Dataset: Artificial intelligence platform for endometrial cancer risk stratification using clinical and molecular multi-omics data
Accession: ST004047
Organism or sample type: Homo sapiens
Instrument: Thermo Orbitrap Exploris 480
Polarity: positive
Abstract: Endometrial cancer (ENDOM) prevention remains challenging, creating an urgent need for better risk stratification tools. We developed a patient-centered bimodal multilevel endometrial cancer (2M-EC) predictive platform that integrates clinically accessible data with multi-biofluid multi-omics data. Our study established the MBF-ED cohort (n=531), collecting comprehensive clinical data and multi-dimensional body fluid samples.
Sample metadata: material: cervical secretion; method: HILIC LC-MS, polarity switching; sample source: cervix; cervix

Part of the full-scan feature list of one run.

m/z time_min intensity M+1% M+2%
104.103 5.16 1.1e6 - -
617.321 5.16 6.2e5 - -
858.535 5.16 3.9e5 - -
881.824 5.16 3.2e5 - -
854.530 5.16 3.1e5 - -
747.636 5.16 3.1e5 - -
925.872 5.16 3.0e5 - -
784.488 5.16 3.0e5 - -
814.308 5.16 3.0e5 - -
262.038 5.16 2.9e5 - -
867.539 5.16 2.8e5 - -
898.554 5.16 2.5e5 81 -
1139.701 5.16 2.3e5 - -
969.102 5.16 2.2e5 - -
838.913 5.17 3.0e6 24 12
162.076 5.17 7.9e5 - -
942.961 5.17 7.5e5 - -
93.764 5.17 5.3e5 - -
810.504 5.17 4.1e5 - -
725.454 5.17 3.6e5 - -
740.463 5.17 3.3e5 - -
766.478 5.17 3.2e5 - -
982.953 5.17 3.0e5 - -
95.539 5.17 2.7e5 - -
867.140 5.17 2.6e5 - -
923.576 5.17 2.4e5 - -
797.493 5.17 2.3e5 - -
91.433 5.18 1.1e6 - -
990.866 5.18 1.1e6 33 -
1006.839 5.18 6.6e5 - -
893.757 5.18 3.1e5 - -
946.588 5.18 3.0e5 - -
693.975 5.18 2.5e5 - -
643.406 5.18 2.3e5 - -
968.884 5.19 2.7e6 25 10
880.935 5.19 2.0e6 25 -
730.824 5.19 1.7e6 20 -
984.857 5.19 6.5e5 - -
84.044 5.19 4.4e5 - -
602.911 5.19 4.2e5 - -
560.901 5.19 3.5e5 - -
652.972 5.19 3.0e5 - -
1035.637 5.19 2.8e5 - -
449.020 5.19 2.7e5 - -
1013.624 5.19 2.7e5 - -
268.999 5.19 2.7e5 - -
89.320 5.19 2.6e5 - -
849.729 5.19 2.5e5 - -
697.437 5.19 2.4e5 - -
656.415 5.19 2.2e5 - -
269.161 5.20 6.9e5 - -
779.877 5.20 6.2e5 - -
260.149 5.20 3.3e5 - -
194.139 5.20 3.2e5 - -
893.956 5.20 3.2e5 - -
1057.653 5.20 2.9e5 - -
975.276 5.20 2.7e5 - -
867.340 5.20 2.6e5 - -
117.102 5.20 2.5e5 - -
122.081 5.21 3.0e6 4 -
150.077 5.21 8.9e5 - -
105.212 5.21 6.8e5 - -
183.076 5.21 4.5e5 - -
884.950 5.21 2.8e5 - -
1046.646 5.21 2.4e5 - -
875.945 5.21 2.3e5 - -
1071.916 5.23 5.5e5 - -
928.575 5.23 3.5e5 - -
960.596 5.23 3.0e5 - -
747.970 5.23 2.8e5 - -
102.055 5.23 2.8e5 - -
805.703 5.23 2.6e5 - -
71.060 5.23 2.4e5 - -
806.502 5.23 2.3e5 - -
128.026 5.24 6.7e5 - -
127.019 5.24 3.6e5 - -
284.107 5.24 2.3e5 - -
105.111 5.25 2.8e6 - -
127.021 5.25 7.0e5 - -
539.021 5.25 4.1e5 - -
230.096 5.25 3.4e5 - -
884.750 5.25 2.3e5 - -
789.050 5.26 3.3e5 - -
168.044 5.26 3.1e5 - -
251.037 5.27 2.3e6 - -
501.065 5.27 2.1e6 12 16
626.080 5.27 1.5e6 23 34
876.108 5.27 1.2e6 30 37
751.095 5.27 1.1e6 34 34
376.051 5.27 8.6e5 - -
148.004 5.27 8.6e5 - -
1001.124 5.27 6.8e5 52 58
167.048 5.27 4.5e5 - -
1039.080 5.27 3.1e5 - -
1143.165 5.27 3.0e5 - -
253.032 5.27 2.7e5 - -
972.600 5.27 2.5e5 - -
961.594 5.27 2.2e5 - -
523.047 5.28 1.4e6 17 17
383.138 5.28 6.4e5 - -
1023.106 5.28 5.4e5 49 49
228.098 5.28 4.4e5 - -
821.008 5.28 3.4e5 - -
688.588 5.28 2.7e5 - -
1013.118 5.28 2.4e5 - -
1041.078 5.28 2.3e5 - -
398.033 5.29 6.9e5 - -
114.055 5.29 3.4e5 - -
339.148 5.29 2.9e5 - -
148.097 5.29 2.2e5 - -
695.990 5.30 1.4e6 27 -
88.076 5.30 1.2e6 - -
442.364 5.30 6.9e5 30 -
722.452 5.30 3.7e5 60 -
273.019 5.30 3.0e5 - -
914.067 5.30 2.3e5 - -
1123.691 5.30 2.2e5 - -
104.071 5.31 1.3e6 - -
182.081 5.31 1.3e6 - -
165.055 5.31 8.9e5 - -
219.145 5.31 4.8e5 - -
144.065 5.31 3.2e5 - -
198.087 5.31 3.0e5 - -
126.029 5.31 2.9e5 - -
634.401 5.31 2.5e5 - -
136.076 5.33 7.7e5 - -
795.058 5.33 7.2e5 - -
123.044 5.33 4.1e5 - -
601.326 5.33 3.9e5 - -
276.101 5.33 3.3e5 - -
811.034 5.33 2.4e5 - -
836.021 5.33 2.2e5 - -
298.154 5.34 1.8e6 - -
619.337 5.34 8.6e5 36 -
308.091 5.34 6.5e5 - -
717.973 5.34 3.0e5 - -
420.015 5.34 2.9e5 - -
733.946 5.34 2.8e5 - -
641.319 5.35 4.8e5 32 -
817.040 5.35 2.7e5 - -
294.243 5.35 2.4e5 - -
628.377 5.35 2.2e5 - -
150.112 5.36 6.1e5 - -
311.269 5.36 3.0e5 - -
237.196 5.36 2.9e5 - -
283.070 5.36 2.8e5 - -
98.071 5.36 2.6e5 - -
261.088 5.37 2.9e6 9 -
70.065 5.37 6.0e5 - -
1002.962 5.37 3.1e5 - -
82.065 5.37 2.3e5 - -
880.935 5.38 2.9e6 23 -
938.965 5.38 1.9e6 31 -
968.884 5.38 1.6e6 31 -
1081.968 5.38 3.0e5 - -
752.391 5.38 2.6e5 - -
93.213 5.38 2.4e5 - -
310.201 5.38 2.3e5 - -
104.071 5.39 3.2e6 4 -
127.098 5.39 1.4e6 - -
175.119 5.39 8.4e5 - -
276.127 5.40 4.0e5 - -
252.171 5.40 2.5e5 - -
116.082 5.40 2.4e5 - -
244.112 5.41 1.4e6 - -
200.122 5.41 1.2e6 13 11
990.866 5.41 1.2e6 30 -
141.066 5.41 5.9e5 - -
100.076 5.41 3.9e5 - -
276.181 5.41 2.8e5 - -
93.764 5.41 2.6e5 - -
196.118 5.41 2.5e5 - -
95.539 5.41 2.5e5 - -
230.151 5.41 2.4e5 - -
146.081 5.43 9.5e5 - -
550.346 5.43 6.9e5 38 -
750.469 5.43 3.0e5 - -
168.065 5.43 2.9e5 - -
626.950 5.43 2.6e5 - -
865.924 5.43 2.5e5 - -
162.112 5.44 2.0e6 - -
130.050 5.44 6.2e5 - -
123.055 5.44 4.9e5 - -
255.145 5.44 4.2e5 - -
101.071 5.44 3.4e5 - -
85.028 5.45 3.0e6 - -
197.053 5.45 1.9e6 - -
277.097 5.45 8.7e5 - -
84.044 5.45 8.4e5 - -
216.098 5.45 5.8e5 - -
287.244 5.45 5.5e5 - -
315.053 5.45 4.4e5 - -
175.071 5.45 4.0e5 - -
272.107 5.45 3.5e5 - -
158.045 5.45 3.4e5 - -
110.071 5.45 3.1e5 - -
245.125 5.45 2.8e5 - -
1026.633 5.45 2.7e5 - -
1006.839 5.46 6.8e5 39 29
198.087 5.46 4.4e5 - -
213.027 5.46 3.8e5 - -
590.374 5.46 2.6e5 - -
142.086 5.46 2.5e5 - -
316.982 5.47 5.0e5 - -
855.534 5.47 3.7e5 - -
1043.643 5.47 3.5e5 - -
884.550 5.47 3.3e5 - -
332.956 5.47 3.1e5 - -
1096.676 5.47 2.9e5 - -
997.118 5.47 2.4e5 - -
204.135 5.48 2.2e6 - -
169.986 5.48 1.2e6 - -
184.072 5.48 9.4e5 - -
323.254 5.48 4.6e5 - -
813.508 5.48 4.5e5 - -
678.428 5.48 4.5e5 - -
725.453 5.48 3.5e5 - -
1069.661 5.48 3.4e5 - -
546.348 5.48 3.4e5 - -
946.584 5.48 3.3e5 - -
937.580 5.48 2.9e5 - -
130.159 5.48 2.8e5 - -
523.127 5.49 8.0e5 27 -
204.143 5.49 6.3e5 - -
102.091 5.49 5.0e5 - -
185.960 5.49 4.6e5 - -
1017.230 5.49 4.3e5 - -
86.060 5.49 3.9e5 - -
916.570 5.50 4.6e5 - -
920.570 5.50 4.1e5 - -
810.504 5.50 3.2e5 - -
226.105 5.50 3.0e5 - -
205.120 5.51 1.8e6 - -
936.950 5.51 1.8e6 17 -
262.202 5.51 1.3e6 - -
156.077 5.51 4.6e5 - -
280.191 5.51 2.3e5 - -
299.078 5.53 3.3e5 - -
987.610 5.53 2.7e5 - -
279.228 5.53 2.7e5 - -
917.904 5.54 5.5e5 - -
953.590 5.54 4.9e5 - -
281.107 5.54 4.5e5 - -
895.924 5.54 4.2e5 - -
100.112 5.54 3.6e5 - -
1122.690 5.54 3.3e5 - -
872.542 5.54 2.8e5 - -
693.436 5.55 4.2e5 - -
865.537 5.55 2.9e5 - -
283.175 5.55 2.8e5 - -
247.093 5.56 1.4e6 - -
227.175 5.56 6.2e5 - -
536.330 5.56 5.7e5 - -
752.471 5.56 3.1e5 - -
200.122 5.56 2.4e5 - -
81.045 5.56 2.3e5 - -
188.176 5.57 5.5e5 - -
127.050 5.57 3.7e5 - -
926.573 5.57 3.3e5 - -
263.074 5.57 2.5e5 - -
960.593 5.58 4.2e5 - -
137.071 5.59 3.2e6 10 -
174.124 5.60 7.3e5 - -
252.171 5.60 3.4e5 - -
617.321 5.60 3.3e5 - -
161.038 5.60 3.1e5 - -
184.133 5.60 3.0e5 - -
188.128 5.61 1.3e6 - -
561.081 5.61 2.6e5 - -
539.100 5.62 1.2e6 24 -
517.117 5.62 8.1e5 - -
114.091 5.62 3.3e5 - -
442.085 5.62 2.2e5 - -
216.098 5.64 2.2e6 - -
204.117 5.64 1.5e6 - -
186.112 5.64 7.0e5 - -
555.073 5.64 2.8e5 - -
286.991 5.65 5.3e5 - -
796.498 5.65 2.3e5 - -
88.076 5.66 2.0e6 - -
302.964 5.67 2.7e5 - -
361.139 5.68 4.2e5 - -
174.113 5.69 1.0e6 - -
325.993 5.69 3.1e5 - -
116.082 5.69 2.4e5 - -
277.089 5.70 6.6e5 - -
522.315 5.70 4.8e5 33 -
246.109 5.71 1.9e6 9 -
288.037 5.71 4.7e5 - -
310.019 5.71 4.6e5 - -
340.259 5.71 4.6e5 21 -
120.102 5.72 2.3e6 - -
266.056 5.72 2.0e6 8 -
206.023 5.72 8.2e5 - -
269.125 5.72 3.8e5 - -
257.113 5.72 2.9e5 - -
928.576 5.74 2.5e5 - -
130.097 5.75 2.9e6 - -
98.071 5.75 1.4e6 - -
293.064 5.75 4.9e5 - -
695.883 5.75 2.3e5 - -
161.092 5.76 4.2e5 - -
279.094 5.77 2.4e5 - -
246.091 5.77 2.3e5 - -
186.106 5.78 8.8e5 - -
249.153 5.79 1.7e6 - -
543.102 5.79 3.0e5 - -
502.106 5.80 2.1e6 21 9
288.254 5.80 5.2e5 - -
564.081 5.80 3.7e5 - -
586.062 5.80 2.8e5 - -
128.953 5.80 2.7e5 - -
198.087 5.81 2.5e5 - -
230.096 5.83 1.9e6 11 -
268.052 5.83 1.4e6 - -
252.078 5.83 6.7e5 - -
258.132 5.84 6.2e5 - -
114.055 5.84 2.8e5 - -
616.177 5.85 9.3e5 41 -
245.075 5.85 2.3e5 - -
112.087 5.86 1.4e6 - -
479.151 5.86 5.2e5 - -
148.043 5.86 5.0e5 - -
495.131 5.86 3.2e5 - -
248.186 5.86 2.7e5 - -
71.060 5.86 2.5e5 - -
137.065 5.87 1.1e6 - -
147.022 5.87 8.1e5 - -
457.169 5.87 6.3e5 25 -
130.086 5.87 6.1e5 - -
268.104 5.87 3.0e5 - -
152.071 5.87 2.6e5 - -
120.081 5.87 2.6e5 - -
97.040 5.87 2.3e5 - -
1165.717 5.87 2.3e5 - -
784.488 5.87 2.2e5 - -
267.089 5.88 3.0e6 12 -
310.201 5.88 2.9e5 - -
169.134 5.89 1.4e6 - -
164.082 5.89 8.4e5 - -
74.097 5.89 6.2e5 - -
269.040 5.89 2.4e5 - -
228.080 5.90 3.2e6 11 -
600.383 5.90 2.0e6 32 -
214.130 5.90 1.9e6 - -
542.099 5.90 1.4e6 - -
85.076 5.90 9.4e5 - -
558.072 5.90 7.9e5 25 -
83.060 5.90 7.6e5 - -
112.051 5.90 6.9e5 - -
194.118 5.90 5.0e5 - -
247.058 5.90 3.9e5 - -
125.071 5.90 3.8e5 - -
113.107 5.90 3.8e5 - -
335.999 5.90 3.4e5 - -
239.149 5.90 3.4e5 - -
226.130 5.90 3.3e5 - -
75.055 5.90 3.1e5 - -
196.118 5.90 2.8e5 - -
166.086 5.90 2.5e5 - -
131.101 5.90 2.4e5 - -
89.060 5.90 2.3e5 - -
227.114 5.91 1.5e6 - -
174.087 5.91 1.1e6 - -
128.071 5.91 9.7e5 - -
204.098 5.91 6.2e5 - -
270.182 5.91 6.1e5 - -
111.055 5.91 5.8e5 - -
237.196 5.91 4.2e5 - -
417.159 5.91 3.3e5 - -
128.082 5.91 3.1e5 - -
90.055 5.91 2.7e5 - -
177.102 5.93 4.2e5 - -
257.125 5.93 4.0e5 - -
137.059 5.93 3.8e5 - -
336.170 5.93 3.2e5 - -
187.108 5.93 2.9e5 - -
592.318 5.93 2.8e5 - -
351.972 5.93 2.4e5 - -
143.081 5.94 9.0e5 - -
274.105 5.94 4.2e5 - -
170.048 5.94 4.1e5 - -
97.076 5.94 4.1e5 - -
1096.672 5.94 2.2e5 - -
129.066 5.95 6.3e5 - -
506.213 5.95 2.7e5 - -
90.091 5.95 2.7e5 - -
186.112 5.96 1.6e6 - -
255.106 5.96 6.5e5 - -
146.117 5.96 6.3e5 - -
274.093 5.96 3.4e5 - -
231.145 5.97 7.1e5 - -
305.063 5.98 2.8e5 - -
569.221 5.98 2.2e5 - -
481.168 6.00 2.2e5 - -
354.780 6.01 4.6e5 - -
393.116 6.01 3.5e5 - -
648.576 6.01 3.5e5 - -
437.142 6.01 3.0e5 - -
492.692 6.01 2.8e5 - -
